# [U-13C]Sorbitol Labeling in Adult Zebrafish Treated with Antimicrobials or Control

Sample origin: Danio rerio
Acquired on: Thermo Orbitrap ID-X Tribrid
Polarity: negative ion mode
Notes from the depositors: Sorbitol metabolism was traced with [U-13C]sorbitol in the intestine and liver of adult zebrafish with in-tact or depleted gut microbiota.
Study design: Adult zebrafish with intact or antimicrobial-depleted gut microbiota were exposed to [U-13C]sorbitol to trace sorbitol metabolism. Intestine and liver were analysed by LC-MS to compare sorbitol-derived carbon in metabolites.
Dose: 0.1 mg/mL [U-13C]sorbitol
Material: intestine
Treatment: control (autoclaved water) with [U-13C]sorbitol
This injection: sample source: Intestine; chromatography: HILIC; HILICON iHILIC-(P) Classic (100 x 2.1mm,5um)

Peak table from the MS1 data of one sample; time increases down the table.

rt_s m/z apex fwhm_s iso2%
5 97.041 4.2e3 3 -
5 123.902 1.1e5 4 -
5 125.900 4.4e4 2 -
5 137.941 2.5e4 3 -
5 116.934 1.3e4 4 -
5 147.946 9.5e3 8 -
5 127.897 6.2e3 4 -
5 80.975 4.4e3 5 -
6 118.993 9.0e4 10 -
6 135.945 8.0e4 3 -
6 151.043 4.6e3 2 -
6 123.056 4.4e3 7 -
6 212.979 4.1e3 10 -
6 176.983 4.0e3 9 -
7 248.973 1.1e4 36 -
7 121.029 9.4e3 16 -
7 194.905 5.7e3 47 -
7 96.960 5.5e3 9 -
7 325.184 3.7e3 7 -
7 158.939 7.3e3 42 -
7 223.020 4.3e3 13 -
7 168.989 3.8e3 13 -
8 116.929 1.1e5 43 -
8 125.900 1.2e4 10 -
8 99.006 5.0e3 39 -
8 160.935 4.2e3 7 -
8 68.996 5.5e4 32 -
8 127.001 6.0e3 19 -
10 113.989 3.5e3 5 -
10 146.025 1.2e4 73 -
13 87.045 4.4e3 22 -
14 157.123 6.2e4 58 -
14 143.108 1.4e4 56 -
14 105.989 1.4e4 11 -
14 118.918 5.2e3 14 -
14 162.940 3.5e3 43 -
15 119.037 1.3e4 16 -
15 115.076 5.4e3 38 -
16 114.936 1.3e4 5 -
18 121.039 3.4e3 20 -
22 148.970 3.4e3 15 -
22 114.936 1.2e4 7 -
23 89.025 7.0e4 4 -
24 120.038 2.6e4 5 -
24 101.061 3.9e3 4 -
25 135.895 7.6e3 39 -
25 136.892 2.7e4 34 -
26 134.895 1.2e5 46 -
26 114.936 9.3e3 5 -
28 96.970 4.9e4 29 -
28 161.913 1.2e4 33 -
28 135.045 3.4e3 39 -
30 103.040 2.0e4 33 -
30 117.929 4.5e3 40 -
30 156.998 3.9e3 41 -
31 114.936 9.0e3 4 -
31 151.043 5.2e3 30 -
32 99.020 5.2e3 4 -
33 89.025 6.8e4 4 -
34 101.025 4.2e3 5 -
35 146.969 4.2e3 36 -
36 118.993 2.5e4 19 -
37 151.043 5.2e3 12 -
37 127.015 5.1e3 61 -
37 124.984 3.9e3 54 -
39 231.943 4.0e3 51 -
40 87.009 7.9e3 61 -
40 112.999 6.9e3 43 -
40 121.031 3.9e3 33 -
40 156.991 4.1e4 7 -
40 120.038 2.0e4 4 -
40 151.043 3.6e3 4 -
43 88.040 8.8e3 47 -
44 114.936 9.6e3 12 -
44 87.003 3.8e3 36 -
45 131.035 3.9e3 56 -
45 119.037 1.4e4 7 -
46 143.991 1.0e4 64 -
46 124.040 3.9e3 31 -
47 94.981 6.4e4 5 -
47 114.936 7.0e3 2 -
49 156.991 4.1e4 29 -
50 89.024 8.0e4 27 -
50 76.970 6.8e3 35 -
51 121.031 4.2e3 13 -
51 94.981 6.4e4 2 -
53 209.949 3.7e3 18 -
54 155.005 3.5e3 21 -
55 114.936 9.9e3 14 -
56 112.987 5.7e3 20 -
57 87.004 3.4e3 2 -
58 94.981 7.9e4 10 -
58 182.989 7.3e4 59 -
58 166.054 3.7e3 34 -
59 130.087 1.8e4 70 -
59 101.024 1.0e4 60 -
59 141.020 6.7e3 20 -
59 88.004 6.3e3 36 -
59 112.988 3.6e3 15 -
59 73.030 4.8e4 66 -
59 102.056 4.8e3 64 -
60 112.999 8.1e3 33 -
60 146.969 5.8e3 59 -
61 119.947 1.1e4 25 -
62 129.056 5.1e3 66 -
62 121.031 4.9e3 18 -
63 141.020 9.7e3 27 -
63 112.988 5.4e3 19 -
65 172.958 4.5e3 53 -
65 103.040 2.0e4 32 -
65 151.043 5.2e3 22 -
65 101.025 5.1e3 4 -
67 75.009 6.0e3 27 -
68 143.035 6.2e3 67 -
68 112.052 2.3e4 40 -
68 128.035 9.9e3 75 -
68 156.001 8.0e3 62 -
68 88.041 3.6e3 3 -
69 182.989 9.9e4 9 -
69 243.009 6.7e3 35 -
69 156.998 5.0e3 31 -
69 159.066 3.5e3 7 -
69 270.101 1.5e4 15 -
69 217.003 1.3e4 65 -
69 356.171 6.4e3 9 -
70 413.270 3.9e4 4 -
70 352.213 5.9e3 7 -
70 427.285 4.9e3 5 -
70 141.021 4.0e3 21 -
71 525.325 4.2e4 5 -
71 699.497 4.1e4 4 -
71 495.315 3.1e4 4 -
71 775.528 2.9e4 4 10
71 489.278 1.7e4 5 10
71 507.315 1.6e4 4 33
71 727.528 1.3e4 4 -
71 773.512 1.1e4 5 -
71 725.512 8.4e3 4 -
71 429.264 7.2e3 5 -
71 761.512 5.5e3 4 -
71 747.497 1.3e5 5 11
71 465.304 8.6e4 4 4
71 841.529 1.4e4 4 -
71 733.518 7.0e3 5 -
71 771.497 4.6e3 4 -
72 298.943 4.1e4 4 -
72 769.529 1.5e4 4 75
72 317.139 1.1e4 5 -
72 815.513 6.6e3 4 29
72 527.341 5.1e3 4 -
72 797.560 3.6e3 4 -
72 339.200 8.0e4 4 -
72 543.336 2.1e4 4 -
72 773.534 1.8e4 4 -
72 279.163 1.7e4 5 -
72 407.092 1.2e4 4 -
72 277.075 9.6e3 4 -
72 793.529 8.7e3 4 -
72 541.320 5.7e3 4 -
72 795.544 5.6e3 4 -
72 731.501 5.3e3 4 -
72 479.283 5.3e3 4 -
72 285.116 5.0e3 4 -
72 477.268 4.8e3 3 -
72 407.051 4.3e3 3 -
72 702.494 3.9e3 2 -
72 199.170 3.8e3 6 -
73 249.149 4.5e4 4 -
73 481.299 3.8e4 4 -
73 483.315 2.0e4 4 -
73 363.065 1.6e4 5 -
73 723.496 1.5e4 5 -
73 381.337 1.5e4 5 -
73 747.518 1.4e4 4 -
73 745.481 1.4e4 4 -
73 369.337 1.2e4 4 -
73 693.450 1.2e4 5 -
73 361.202 9.5e3 4 -
73 703.471 9.1e3 4 -
73 705.486 7.6e3 3 -
73 733.481 7.0e3 6 -
73 377.198 6.5e3 8 -
73 347.186 6.5e3 5 -
73 745.504 6.3e3 4 -
73 179.046 6.0e3 6 -
73 441.224 5.6e3 6 -
73 590.388 4.6e3 4 -
73 450.268 4.2e3 3 -
73 637.504 4.0e3 3 -
73 353.216 3.5e3 4 -
73 665.535 3.5e3 2 -
73 685.505 3.4e3 3 -
73 699.520 1.2e5 3 19
73 719.465 9.3e4 4 -
73 239.067 8.6e4 4 -
73 675.520 3.6e4 4 -
73 677.536 3.3e4 4 -
73 727.551 3.2e4 3 -
73 703.551 2.6e4 3 -
73 725.536 2.2e4 4 -
73 723.520 2.1e4 3 -
73 679.551 1.5e4 4 -
73 680.555 1.1e4 4 -
73 627.521 9.9e3 4 -
73 383.353 8.2e3 3 -
73 379.060 7.1e3 4 -
73 743.466 6.9e3 4 -
73 271.173 3.8e3 4 -
74 651.521 7.2e4 4 -
74 673.504 2.7e4 4 -
74 653.536 2.2e4 3 -
74 671.466 1.6e4 4 -
74 355.322 1.3e4 5 -
74 596.526 1.2e4 4 -
74 697.505 1.1e4 3 -
74 649.504 1.1e4 3 -
74 625.505 9.3e3 4 -
74 366.345 7.3e3 4 -
74 418.299 7.3e3 3 -
74 275.041 7.2e3 3 -
74 713.535 6.7e3 4 -
74 341.306 6.6e3 2 -
74 367.358 6.0e3 3 -
74 294.179 5.0e3 7 -
74 136.991 3.9e3 4 -
74 419.210 3.5e3 2 -
74 297.153 5.6e4 4 -
74 436.252 1.6e4 5 -
74 509.267 1.5e4 6 -
74 634.541 1.3e4 3 -
74 489.395 1.3e4 4 -
74 239.059 1.3e4 5 -
74 390.268 7.8e3 2 -
74 589.414 7.4e3 2 -
74 114.936 7.1e3 10 -
74 623.489 7.0e3 5 -
74 695.465 7.0e3 3 -
74 121.039 6.4e3 8 -
74 389.256 6.3e3 3 -
74 313.078 6.2e3 5 -
74 396.348 5.1e3 7 -
74 315.136 5.0e3 4 -
74 277.145 4.4e3 3 -
74 508.273 3.4e3 3 -
75 295.122 1.9e4 4 -
75 339.327 1.7e4 5 -
75 351.327 1.4e4 5 -
75 429.374 1.4e4 5 -
75 243.069 1.3e4 4 -
75 68.996 9.3e3 3 -
75 274.039 8.7e3 5 -
75 359.297 8.1e3 3 -
75 291.054 8.1e3 3 -
75 323.295 7.6e3 3 -
75 484.318 6.6e3 4 -
75 408.221 1.3e5 5 5
75 355.264 8.8e4 5 -
75 337.311 6.9e4 5 -
75 365.342 2.4e4 4 -
75 261.026 1.9e4 4 -
75 325.311 1.8e4 5 -
75 165.041 1.2e4 6 -
75 394.205 1.1e4 4 -
75 233.154 8.4e3 7 -
75 334.205 7.5e3 4 -
76 386.237 6.9e4 4 -
76 362.237 6.4e4 4 -
76 360.221 4.5e4 3 -
76 279.222 4.2e4 6 -
76 358.206 3.3e4 4 -
76 388.253 3.2e4 4 -
76 655.473 2.8e4 3 -
76 524.305 2.8e4 4 -
76 363.209 2.7e4 4 41
76 356.190 2.6e4 2 -
76 432.221 2.2e4 3 -
76 173.424 2.2e4 7 -
76 423.220 2.0e4 3 -
76 409.236 1.8e4 3 -
76 497.294 1.8e4 6 -
76 445.369 1.7e4 5 -
76 629.457 1.5e4 3 -
76 384.222 1.3e4 6 -
76 475.379 1.1e4 5 -
76 377.237 1.1e4 3 -
76 343.285 1.0e4 5 -
76 559.331 8.9e3 3 -
76 346.205 8.0e3 4 -
76 82.059 7.7e3 4 -
76 372.221 7.2e3 7 -
76 499.401 6.1e3 3 -
76 349.275 9.4e4 4 -
76 331.264 7.6e4 3 -
76 380.190 6.6e4 6 -
76 315.233 5.1e4 4 -
76 311.295 4.5e4 5 -
76 463.306 3.4e4 5 -
76 321.243 2.7e4 4 -
76 81.809 2.6e4 4 -
76 445.353 2.5e4 4 -
76 81.808 2.2e4 4 -
76 438.294 2.2e4 5 -
76 410.237 2.0e4 4 -
76 607.473 2.0e4 4 -
76 441.322 1.8e4 5 -
76 73.030 1.6e4 5 -
76 378.174 1.5e4 5 -
76 315.209 1.3e4 3 -
76 419.328 1.3e4 4 -
76 657.509 1.1e4 3 -
76 437.267 9.8e3 6 -
76 75.304 8.7e3 4 -
76 75.452 7.7e3 4 -
76 242.176 7.0e3 6 -
76 284.240 6.6e3 3 -
76 191.180 5.6e3 3 -
76 98.025 4.6e3 7 -
76 169.098 4.5e3 60 -
77 354.175 1.2e5 6 -
77 443.338 3.8e4 5 -
77 403.306 3.7e4 4 -
77 295.264 3.6e4 4 -
77 406.205 3.5e4 7 -
77 411.275 3.1e4 5 -
77 173.423 2.8e4 7 -
77 352.136 2.8e4 3 -
77 382.206 2.7e4 5 -
77 436.278 2.2e4 5 -
77 401.291 1.9e4 4 -
77 583.473 1.5e4 3 -
77 562.492 1.3e4 3 -
77 257.227 1.2e4 3 -
77 70.313 1.2e4 4 -
77 495.279 1.1e4 5 -
77 412.253 1.1e4 5 -
77 491.339 9.0e3 4 -
77 317.248 8.6e3 4 -
77 82.060 8.2e3 3 -
77 397.205 7.5e3 2 -
77 293.249 6.7e3 3 -
77 483.332 6.2e3 3 -
77 70.059 6.1e3 3 -
77 79.957 6.0e3 3 -
77 78.959 5.9e3 3 -
77 681.508 5.9e3 3 -
77 70.816 5.8e3 3 -
77 297.280 4.2e4 5 -
77 367.212 2.5e4 3 -
77 561.489 2.1e4 4 -
77 344.190 1.8e4 6 -
77 471.369 1.6e4 4 -
77 375.221 1.6e4 3 -
77 361.236 1.5e4 3 -
77 341.269 1.4e4 4 -
77 343.228 1.4e4 6 -
77 609.488 1.3e4 3 -
77 399.275 1.3e4 5 -
77 351.220 1.3e4 4 -
77 299.259 1.2e4 5 -
77 149.097 7.2e3 5 -
77 257.222 6.2e3 6 -
77 187.098 4.8e3 5 -
77 337.236 4.1e3 3 -
77 267.233 1.0e5 4 -
77 437.291 7.5e4 5 -
77 450.232 2.9e4 7 -
77 375.275 2.4e4 6 -
77 69.809 2.1e4 5 -
77 69.808 1.9e4 4 -
77 205.159 1.9e4 3 -
77 318.174 1.8e4 7 -
77 431.338 1.4e4 5 -
77 390.231 1.3e4 12 -
77 339.254 1.2e4 5 -
77 439.307 1.2e4 6 -
77 452.247 1.1e4 6 -
77 609.509 1.0e4 3 -
77 70.312 1.0e4 4 -
77 581.458 9.5e3 3 -
77 75.305 9.2e3 5 -
77 88.040 7.1e3 3 -
77 285.134 6.1e3 6 -
77 102.056 5.7e3 4 -
77 511.473 4.9e3 4 -
77 523.273 4.6e3 3 -
78 416.022 9.1e4 5 -
78 275.201 9.1e4 4 -
78 251.201 8.1e4 5 -
78 435.275 7.7e4 5 -
78 330.174 4.5e4 6 -
78 387.275 3.8e4 5 -
78 265.217 3.4e4 5 -
78 305.179 3.3e4 5 -
78 605.406 3.1e4 7 -
78 257.139 2.9e4 4 -
78 315.254 2.5e4 5 -
78 559.473 2.2e4 3 -
78 361.259 2.1e4 5 -
78 535.473 1.9e4 3 -
78 563.505 1.3e4 4 -
